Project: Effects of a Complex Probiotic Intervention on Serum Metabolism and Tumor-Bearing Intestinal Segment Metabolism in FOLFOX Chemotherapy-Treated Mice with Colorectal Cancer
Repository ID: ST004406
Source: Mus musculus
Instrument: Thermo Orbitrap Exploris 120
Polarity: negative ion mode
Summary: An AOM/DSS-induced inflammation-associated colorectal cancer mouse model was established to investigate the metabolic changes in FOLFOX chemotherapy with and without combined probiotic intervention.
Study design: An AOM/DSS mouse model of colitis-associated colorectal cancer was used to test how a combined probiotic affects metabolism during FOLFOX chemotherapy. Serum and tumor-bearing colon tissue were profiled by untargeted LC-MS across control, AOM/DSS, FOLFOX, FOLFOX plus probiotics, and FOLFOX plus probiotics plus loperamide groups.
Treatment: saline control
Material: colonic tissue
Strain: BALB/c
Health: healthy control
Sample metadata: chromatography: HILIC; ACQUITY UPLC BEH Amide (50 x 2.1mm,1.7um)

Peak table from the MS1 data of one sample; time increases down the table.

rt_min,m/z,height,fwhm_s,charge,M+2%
0.21,117.020,1.8e6,3,-,-
0.21,216.055,1.6e6,3,-,-
0.22,421.224,2.3e6,3,-,-
0.22,473.281,1.9e6,3,-,-
0.22,349.001,1.2e6,6,-,-
0.22,230.996,1.2e6,4,-,-
0.22,204.980,1.2e6,11,-,-
0.22,381.230,1.0e6,4,-,-
0.22,337.037,7.1e5,3,-,-
0.22,509.329,4.5e5,3,-,-
0.22,249.957,3.1e5,3,-,-
0.22,96.960,2.4e5,4,-,-
0.23,307.157,1.1e6,3,-,-
0.24,126.904,1.8e6,3,-,-
0.25,728.556,2.1e6,6,-,-
0.25,205.159,1.9e6,3,-,-
0.25,91.022,1.9e6,3,-,-
0.25,602.445,1.8e6,2,-,-
0.25,155.020,1.7e6,5,-,-
0.25,535.271,1.6e6,3,-,-
0.25,218.996,1.3e6,4,-,-
0.25,247.027,8.5e5,4,-,-
0.25,122.975,5.0e5,3,-,-
0.28,537.286,1.0e6,3,-,-
0.28,425.254,5.9e5,4,-,-
0.30,674.510,2.1e6,5,-,-
0.31,70.312,1.4e6,3,-,-
0.31,738.508,1.4e6,3,-,-
0.32,319.263,1.8e6,5,-,-
0.33,483.271,1.9e6,5,-,-
0.33,391.211,1.9e6,3,-,-
0.33,154.036,1.7e6,3,-,-
0.33,1060.799,1.4e6,3,-,-
0.33,210.016,1.1e6,7,-,-
0.33,100.004,8.3e5,14,-,-
0.34,645.425,2.3e6,4,-,-
0.34,681.482,1.7e6,3,-,-
0.34,323.294,1.1e6,3,-,-
0.34,697.457,9.9e5,3,-,-
0.35,70.612,2.0e6,3,-,-
0.35,277.121,2.0e6,3,-,-
0.35,279.028,1.1e6,4,-,-
0.35,671.434,1.0e6,3,-,-
0.35,326.186,9.2e5,4,-,-
0.36,740.519,2.3e6,7,1,-
0.36,679.464,2.0e6,4,-,-
0.36,221.064,1.1e6,4,-,-
0.37,375.289,2.2e6,5,-,-
0.37,239.996,2.0e6,3,-,-
0.37,353.305,1.8e6,2,-,-
0.37,432.250,1.7e6,4,-,-
0.37,520.245,1.6e6,4,-,-
0.37,135.970,1.5e6,18,-,-
0.37,786.505,1.4e6,6,-,-
0.37,133.991,1.2e6,5,-,-
0.37,326.219,1.2e6,3,-,-
0.37,349.274,1.2e6,4,-,-
0.37,841.500,1.1e6,3,-,-
0.37,474.261,1.0e6,4,-,-
0.39,116.035,2.2e6,4,-,-
0.39,88.004,2.0e6,4,-,-
0.39,651.497,1.9e6,3,-,-
0.39,162.055,1.6e6,4,-,-
0.39,373.258,1.4e6,3,-,-
0.39,789.505,1.1e6,2,-,-
0.39,513.478,8.9e5,3,-,-
0.39,86.024,7.7e5,4,-,-
0.40,123.975,1.2e6,15,-,-
0.40,121.971,1.1e6,3,-,-
0.40,399.273,8.3e5,4,-,-
0.41,171.138,1.1e6,3,-,-
0.41,373.236,9.7e5,3,-,-
0.41,204.029,7.1e5,3,-,-
0.42,487.290,2.0e6,3,-,-
0.42,342.246,1.9e6,2,-,-
0.42,453.247,1.5e6,5,-,-
0.42,393.240,1.4e6,3,-,-
0.42,485.273,1.1e6,3,-,-
0.42,598.295,1.1e6,3,-,-
0.42,492.233,9.1e5,3,-,-
0.43,111.008,2.1e6,5,-,-
0.43,489.305,2.0e6,3,-,-
0.43,509.236,1.7e6,3,-,-
0.43,269.211,1.6e6,5,-,-
0.43,422.217,1.5e6,4,-,-
0.43,364.051,1.3e6,2,-,-
0.43,379.225,1.1e6,4,-,-
0.43,398.217,9.5e5,3,-,-
0.43,210.982,8.3e5,3,-,-
0.43,207.952,7.6e5,3,-,-
0.43,85.029,7.3e5,5,-,-
0.44,239.164,2.2e6,3,-,-
0.44,115.003,2.1e6,6,-,-
0.44,188.951,2.0e6,3,-,-
0.44,146.965,1.9e6,4,-,-
0.44,423.249,1.6e6,3,-,-
0.44,190.948,1.5e6,3,-,-
0.44,243.196,1.2e6,5,-,-
0.44,311.221,1.2e6,3,-,-
0.44,221.081,9.4e5,3,-,-
0.44,388.209,8.4e5,5,-,-
0.44,401.232,7.7e5,5,-,-
0.44,269.943,6.3e5,3,-,-
0.44,409.234,6.1e5,4,-,-
0.44,178.843,5.7e5,4,-,-
0.44,438.211,5.5e5,4,-,-
0.44,272.942,5.5e5,3,-,-
0.44,281.221,5.4e5,7,-,-
0.44,286.272,4.7e5,10,-,-
0.44,83.013,4.5e5,10,-,-
0.44,70.816,4.1e5,5,-,-
0.44,248.972,3.7e5,13,-,-
0.45,399.219,2.2e6,7,1,-
0.45,121.040,1.6e6,3,-,-
0.45,641.328,1.5e6,5,-,-
0.45,385.234,1.5e6,7,-,-
0.45,401.104,1.2e6,3,-,-
0.45,267.196,1.1e6,5,-,-
0.45,353.209,8.9e5,8,-,-
0.45,199.133,8.6e5,7,-,-
0.45,401.208,8.1e5,7,-,-
0.45,387.213,5.8e5,3,-,-
0.45,404.183,5.1e5,3,-,-
0.45,155.107,5.0e5,3,-,-
0.46,213.149,2.0e6,4,-,-
0.46,115.039,1.7e6,6,-,-
0.46,437.304,1.3e6,3,-,-
0.46,357.154,9.4e5,3,-,-
0.46,134.894,8.4e5,5,-,-
0.46,101.060,5.3e5,4,-,-
0.46,239.128,4.1e5,7,-,-
0.47,365.266,1.7e6,9,-,-
0.47,283.279,1.6e6,9,-,-
0.47,129.092,1.5e6,3,-,-
0.47,215.164,1.1e6,6,-,-
0.47,158.060,9.9e5,9,-,-
0.47,281.263,9.6e5,5,-,-
0.47,265.180,8.2e5,5,-,-
0.47,98.024,7.4e5,44,-,-
0.47,313.237,5.5e5,10,-,-
0.47,389.289,4.6e5,13,-,-
0.47,257.211,4.1e5,3,-,-
0.47,211.133,4.0e5,8,-,-
0.49,597.265,1.7e6,3,1,-
0.49,177.040,1.3e6,9,-,-
0.49,73.029,1.1e6,38,-,-
0.49,395.044,7.0e5,3,-,-
0.49,515.224,6.3e5,4,-,-
0.49,501.947,5.1e5,5,-,-
0.49,130.087,4.4e5,37,-,-
0.49,217.970,4.3e5,5,-,-
0.49,155.977,2.9e5,5,-,-
0.49,744.523,2.4e5,5,-,-
0.50,612.988,2.2e6,3,-,-
0.50,344.985,1.8e6,4,-,-
0.50,606.980,1.7e6,3,-,-
0.50,416.969,1.5e6,3,-,-
0.50,257.027,1.5e6,3,-,-
0.50,199.021,1.3e6,5,-,-
0.50,343.991,1.1e6,5,-,-
0.50,135.029,1.1e6,6,-,-
0.50,644.936,1.0e6,3,-,-
0.50,262.983,8.6e5,5,-,-
0.50,591.007,6.7e5,3,-,-
0.50,345.280,6.2e5,9,-,-
0.50,623.281,6.0e5,3,-,-
0.50,214.995,5.2e5,4,-,-
0.50,251.999,5.1e5,6,-,-
0.50,254.990,5.1e5,3,-,-
0.50,562.934,5.0e5,4,-,-
0.50,630.965,4.1e5,3,-,-
0.50,395.255,4.1e5,6,-,-
0.50,421.256,4.0e5,4,-,-
0.50,563.208,3.7e5,4,-,-
0.50,226.959,3.3e5,3,-,-
0.50,546.960,2.8e5,3,-,-
0.50,159.965,2.6e5,4,-,-
0.51,201.996,1.0e6,5,-,-
0.51,381.239,1.0e6,8,-,-
0.51,541.226,1.0e6,5,1,-
0.51,88.040,5.0e5,38,-,-
0.51,116.071,3.1e5,33,-,-
0.51,207.102,3.0e5,3,-,-
0.52,148.040,1.4e6,11,-,-
0.52,381.263,1.3e6,5,1,-
0.52,296.007,1.2e6,3,-,-
0.52,143.991,5.0e5,8,-,-
0.52,271.006,2.6e5,5,-,-
0.53,714.549,1.4e6,3,1,-
0.53,538.081,1.2e6,3,1,-
0.53,838.532,1.1e6,3,1,-
0.53,378.236,1.0e6,10,-,-
0.53,106.041,7.0e5,9,-,-
0.53,175.024,6.8e5,4,-,-
0.53,168.102,6.0e5,4,-,-
0.53,185.117,5.3e5,11,-,-
0.53,207.050,5.0e5,5,-,-
0.53,163.039,4.0e5,14,-,-
0.53,187.097,3.0e5,6,-,-
0.53,412.195,2.5e5,7,-,-
0.54,115.076,2.0e6,4,-,-
0.54,375.274,1.1e6,2,-,-
0.54,401.289,1.1e6,3,-,-
0.54,423.273,8.0e5,4,-,-
0.54,119.034,7.4e5,2,-,-
0.54,179.055,5.7e5,4,-,-
0.54,315.253,5.7e5,7,-,-
0.54,121.991,2.6e5,16,-,-
0.54,227.128,2.5e5,13,-,-
0.55,193.022,9.7e5,3,-,-
0.55,151.012,7.9e5,3,-,-
0.55,137.986,6.7e5,3,-,-
0.55,381.030,6.7e5,5,-,-
0.55,315.001,5.8e5,4,-,-
0.55,406.114,4.6e5,7,-,-
0.55,198.933,3.3e5,5,-,-
0.55,122.983,2.7e5,20,-,-
0.55,241.045,2.0e5,6,-,-
0.56,475.198,1.9e6,7,1,-
0.56,248.079,1.7e6,4,2,-
0.56,113.024,1.5e6,3,-,-
0.56,391.211,1.1e6,5,-,-
0.56,477.214,9.6e5,4,-,-
0.56,302.061,7.4e5,3,-,-
0.56,440.227,7.4e5,7,1,-
0.56,490.292,7.3e5,5,-,-
0.56,194.048,4.8e5,4,-,-
0.56,285.035,4.4e5,3,-,-
0.56,454.206,4.0e5,4,-,-
0.56,132.074,3.7e5,14,-,-
0.56,516.307,3.6e5,4,-,-
0.56,210.016,2.9e5,34,-,-
0.56,255.123,2.7e5,7,-,-
0.56,137.010,2.1e5,7,-,-
0.57,442.243,1.2e6,5,1,-
0.57,964.549,9.1e5,5,1,-
0.57,962.536,8.3e5,4,-,-
0.57,998.593,7.7e5,3,1,-
0.57,902.689,7.6e5,3,1,-
0.57,966.565,5.3e5,5,-,-
0.57,241.071,3.0e5,3,-,-
0.57,895.579,2.5e5,3,-,-
0.58,920.609,2.3e6,3,1,-
0.58,834.503,9.7e5,4,1,-
0.58,936.520,9.5e5,5,1,-
0.58,145.086,7.9e5,5,-,-
0.58,209.117,5.9e5,4,-,-
0.58,916.580,5.8e5,3,-,-
0.58,147.011,5.5e5,12,-,-
0.58,850.595,5.4e5,3,-,-
0.58,848.579,5.4e5,5,-,-
0.58,802.571,5.0e5,3,-,-
0.58,111.027,4.7e5,4,-,-
0.58,798.541,4.6e5,4,-,-
0.58,800.555,4.2e5,3,-,-
0.58,270.206,3.6e5,3,-,-
0.58,837.532,3.5e5,3,-,-
0.58,356.102,3.0e5,3,-,-
0.58,201.112,1.9e5,3,-,-
0.59,770.510,1.8e6,5,1,-
0.59,241.082,1.7e6,3,-,-
0.59,892.601,1.1e6,3,1,-
0.59,938.537,1.1e6,7,-,-
0.59,824.578,1.1e6,3,1,-
0.59,871.576,9.1e5,3,1,-
0.59,355.248,8.9e5,5,-,-
0.59,304.077,8.8e5,4,-,-
0.59,760.525,8.7e5,4,1,-
0.59,894.623,7.8e5,3,-,-
0.59,301.103,6.6e5,3,-,-
0.59,852.609,6.5e5,3,-,-
0.59,912.520,6.3e5,6,-,-
0.59,896.638,6.2e5,4,1,-
0.59,85.837,5.5e5,3,-,-
0.59,464.276,4.2e5,6,-,-
0.59,86.061,3.9e5,4,-,-
0.59,970.560,3.7e5,7,1,-
0.59,145.050,3.7e5,5,-,-
0.59,814.536,3.5e5,3,-,-
0.59,418.243,3.4e5,5,-,-
0.59,85.948,2.6e5,3,-,-
0.59,734.509,2.4e5,5,-,-
0.59,867.547,1.9e5,4,-,-
0.59,135.044,1.6e5,4,-,-
0.61,864.572,2.2e6,4,1,-
0.61,866.589,1.6e6,4,1,-
0.61,180.015,1.4e6,5,-,-
0.61,82.946,1.2e6,5,-,-
0.61,940.551,1.0e6,9,1,-
0.61,736.525,9.6e5,5,1,-
0.61,843.547,9.0e5,4,1,28
0.61,810.505,8.6e5,5,1,-
0.61,786.505,8.0e5,7,1,-
0.61,83.170,7.4e5,5,-,-
0.61,132.048,6.8e5,5,-,-
0.61,83.394,6.2e5,5,-,-
0.61,826.594,5.9e5,3,1,-
0.61,183.102,5.6e5,5,-,-
0.61,83.058,5.4e5,5,-,-
0.61,142.060,5.3e5,4,-,-
0.61,109.040,5.3e5,9,-,-
0.61,809.505,3.9e5,4,-,-
0.61,83.282,3.7e5,4,-,-
0.61,240.036,3.7e5,3,-,-
0.61,813.533,3.6e5,5,-,-
0.61,744.492,3.4e5,3,-,-
0.61,963.569,3.0e5,5,-,-
0.61,83.505,2.8e5,4,-,-
0.62,844.604,2.3e6,6,1,-
0.62,166.050,2.1e6,5,-,-
0.62,557.286,1.8e6,5,1,-
0.62,846.620,1.7e6,6,1,-
0.62,80.279,1.2e6,5,-,-
0.62,417.231,1.1e6,7,-,-
0.62,559.302,1.0e6,6,1,-
0.62,233.117,6.5e5,6,-,-
0.62,720.494,6.2e5,5,1,-
0.62,942.569,4.9e5,12,-,-
0.62,80.391,4.8e5,5,-,-
0.62,165.055,4.5e5,5,-,-
0.62,512.267,4.1e5,5,-,-
0.62,785.505,3.9e5,5,-,-
0.62,493.291,3.8e5,5,-,-
0.62,1100.749,3.6e5,3,-,-
0.62,523.244,3.5e5,10,-,-
0.62,708.495,3.4e5,4,-,-
0.62,732.496,3.2e5,5,-,-
0.62,1102.764,2.8e5,3,-,-
0.62,474.261,2.4e5,14,-,-
0.62,93.398,2.4e5,3,-,-
0.62,189.128,2.3e5,7,-,-
0.62,251.128,2.0e5,4,-,-
0.63,788.519,2.0e6,5,1,-
0.63,533.287,1.3e6,7,1,-
0.63,732.559,8.5e5,6,1,-
0.63,535.302,4.7e5,6,-,-
0.63,223.027,3.4e5,15,-,-
0.63,537.317,2.8e5,3,-,-
0.63,1074.736,2.7e5,3,-,-
0.63,805.613,2.5e5,5,-,-
0.63,219.174,2.2e5,30,-,-
0.63,165.040,1.9e5,5,-,-
0.63,271.206,1.9e5,4,-,-
0.63,300.038,1.7e5,7,-,-
0.64,315.195,1.4e6,7,1,-
0.64,387.193,6.8e5,9,-,-
0.64,467.276,5.5e5,6,-,-
0.64,85.171,5.5e5,5,-,-
0.64,696.494,3.4e5,5,-,-
0.64,239.058,3.1e5,5,-,-
0.64,694.478,2.7e5,3,-,-
0.64,760.488,2.5e5,4,-,-
0.64,946.563,2.4e5,5,-,-
0.64,802.593,2.4e5,5,-,-
0.64,313.077,2.3e5,4,-,-
0.64,87.838,2.0e5,4,-,-
0.64,896.525,1.7e5,4,-,-
0.65,698.510,2.1e6,6,1,-
0.65,674.510,1.7e6,7,1,-
0.65,728.556,1.7e6,5,1,18
0.65,329.232,1.4e6,6,1,-
0.65,913.555,1.1e6,6,-,-
0.65,131.071,8.1e5,9,-,-
0.65,937.552,7.9e5,7,-,-
0.65,179.034,7.7e5,5,-,-
0.65,939.565,6.3e5,7,-,-
0.65,941.583,4.5e5,7,-,-
0.65,956.544,3.9e5,9,-,-
0.65,686.510,3.4e5,5,-,-
0.65,917.582,3.3e5,7,-,-
0.65,982.570,2.9e5,5,-,-
0.65,367.211,2.9e5,12,-,-
0.65,981.579,2.8e5,7,-,-
0.65,84.723,2.7e5,5,-,-
0.65,389.191,2.7e5,5,-,-
0.65,189.112,2.6e5,6,-,-
0.65,85.283,2.5e5,4,-,-
0.65,77.837,2.5e5,5,-,-
0.65,714.541,2.4e5,4,-,-
0.65,90.955,2.1e5,3,-,-
0.65,340.329,1.7e5,3,-,-
0.66,742.536,2.1e6,7,1,-
0.66,740.519,1.8e6,7,1,-
0.66,383.242,1.1e6,5,1,-
0.66,672.494,8.7e5,7,1,-
0.66,957.582,8.2e5,7,-,-
0.66,914.539,8.0e5,12,1,-
0.66,283.242,5.5e5,17,-,-
0.66,392.227,5.0e5,3,-,-
0.66,255.214,4.7e5,15,-,-
0.66,446.238,4.5e5,5,-,-
0.66,479.262,4.1e5,6,-,-
0.66,125.060,3.6e5,3,-,-
0.66,281.227,3.4e5,5,-,-
0.66,955.565,3.3e5,8,-,-
0.66,201.149,3.1e5,5,-,-
0.66,829.530,2.8e5,6,-,-
0.66,890.539,2.8e5,9,-,-
0.66,736.488,2.5e5,5,-,-
0.66,537.486,2.5e5,3,-,-
